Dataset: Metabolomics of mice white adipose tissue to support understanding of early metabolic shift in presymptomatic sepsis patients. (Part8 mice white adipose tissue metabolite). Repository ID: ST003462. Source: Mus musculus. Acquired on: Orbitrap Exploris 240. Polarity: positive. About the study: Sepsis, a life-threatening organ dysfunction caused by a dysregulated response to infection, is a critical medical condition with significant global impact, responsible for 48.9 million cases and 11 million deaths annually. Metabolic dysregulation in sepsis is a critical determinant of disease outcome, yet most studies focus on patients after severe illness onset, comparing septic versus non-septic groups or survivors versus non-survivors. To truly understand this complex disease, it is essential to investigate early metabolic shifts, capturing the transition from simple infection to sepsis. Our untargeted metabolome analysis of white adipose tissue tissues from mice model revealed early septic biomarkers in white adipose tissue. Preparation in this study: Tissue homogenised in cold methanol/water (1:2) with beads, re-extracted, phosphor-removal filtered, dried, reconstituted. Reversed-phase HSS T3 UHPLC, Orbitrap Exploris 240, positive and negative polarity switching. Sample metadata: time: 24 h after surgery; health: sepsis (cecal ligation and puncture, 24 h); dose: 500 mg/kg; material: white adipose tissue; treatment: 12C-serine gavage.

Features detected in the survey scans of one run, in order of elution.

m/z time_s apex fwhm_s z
158.118 136 1.3e5 5 -
79.956 137 1.4e5 144 -
186.112 137 5.7e4 5 -
150.058 140 2.5e5 5 1
133.032 140 7.6e4 5 -
85.028 145 3.2e5 2 1
73.969 145 3.2e5 29 -
114.091 146 2.7e5 5 -
85.028 147 6.3e5 3 1
205.121 147 2.5e5 5 -
144.102 147 7.8e4 6 -
75.969 147 7.0e4 18 -
88.076 148 2.6e5 39 -
462.825 148 2.0e5 111 -
141.066 148 1.4e5 5 -
480.836 148 6.9e4 93 -
192.159 150 8.5e4 4 -
130.050 157 1.9e5 5 -
84.044 158 2.2e5 126 1
245.077 158 6.3e4 5 -
86.096 159 2.5e5 6 1
116.071 160 2.1e5 8 -
229.155 164 6.8e4 7 -
309.138 167 7.1e4 5 -
124.039 168 4.5e5 5 1
146.092 169 5.3e5 5 1
187.058 171 6.1e4 5 -
192.159 175 1.4e5 5 -
135.969 181 4.4e5 109 -
204.087 186 1.2e5 5 -
162.076 190 7.0e4 6 -
318.792 192 8.4e4 146 -
203.139 197 7.3e4 6 -
96.982 197 7.8e4 144 -
265.889 197 5.7e4 117 -
139.050 200 9.5e4 6 -
275.160 206 6.1e4 5 -
136.953 211 8.3e4 94 -
89.060 212 1.7e5 4 -
124.097 213 5.6e4 5 -
107.070 214 2.6e5 6 1
264.873 216 3.7e5 146 -
119.959 216 1.4e5 91 -
282.883 216 1.4e5 146 -
164.948 217 6.4e4 111 -
176.972 218 2.3e5 192 -
81.954 218 6.2e4 143 -
136.062 221 6.1e5 6 1
115.963 224 1.1e5 238 -
336.803 224 6.1e4 145 -
80.049 225 5.8e5 16 -
263.889 227 3.0e5 146 -
137.970 227 8.5e4 123 -
90.948 228 8.5e4 104 -
470.812 228 6.2e4 109 -
485.811 228 6.0e4 109 -
87.968 228 5.8e4 108 -
464.722 229 6.8e4 114 -
132.102 230 2.4e5 5 1
86.096 230 2.2e5 5 1
467.801 230 7.0e4 113 -
114.055 231 2.6e5 7 1
132.066 231 1.0e5 7 -
134.961 231 9.5e4 111 -
99.080 231 8.3e4 5 -
246.862 232 6.8e4 155 -
218.139 233 1.3e5 7 1
484.828 236 1.3e5 112 1
359.041 240 8.5e4 7 -
360.025 240 8.3e4 7 1
487.945 240 5.9e4 7 -
337.241 241 1.6e5 4 -
383.247 241 1.4e5 4 -
164.147 241 1.0e5 6 -
531.815 241 9.8e4 4 -
287.087 241 9.3e4 6 -
143.162 241 8.4e4 5 -
283.093 241 6.6e4 5 -
531.315 241 6.2e4 3 -
259.092 241 6.1e4 5 -
477.391 242 3.2e5 4 1
382.239 242 1.3e5 5 -
532.317 242 1.1e5 3 2
618.548 242 1.0e5 3 1
813.625 242 7.5e4 3 1
241.083 242 1.2e5 6 -
476.384 242 1.1e5 3 -
483.171 242 6.6e4 5 -
94.147 243 1.9e5 3 1
140.152 244 2.9e5 6 -
168.066 247 2.0e5 9 1
150.055 247 1.9e5 9 1
252.144 248 9.2e4 42 1
462.825 250 1.2e5 9 -
163.940 250 9.2e4 114 -
132.102 251 5.2e5 5 1
162.956 251 2.5e5 120 -
90.971 251 1.3e5 183 -
484.828 251 1.2e5 10 1
470.812 251 7.9e4 9 -
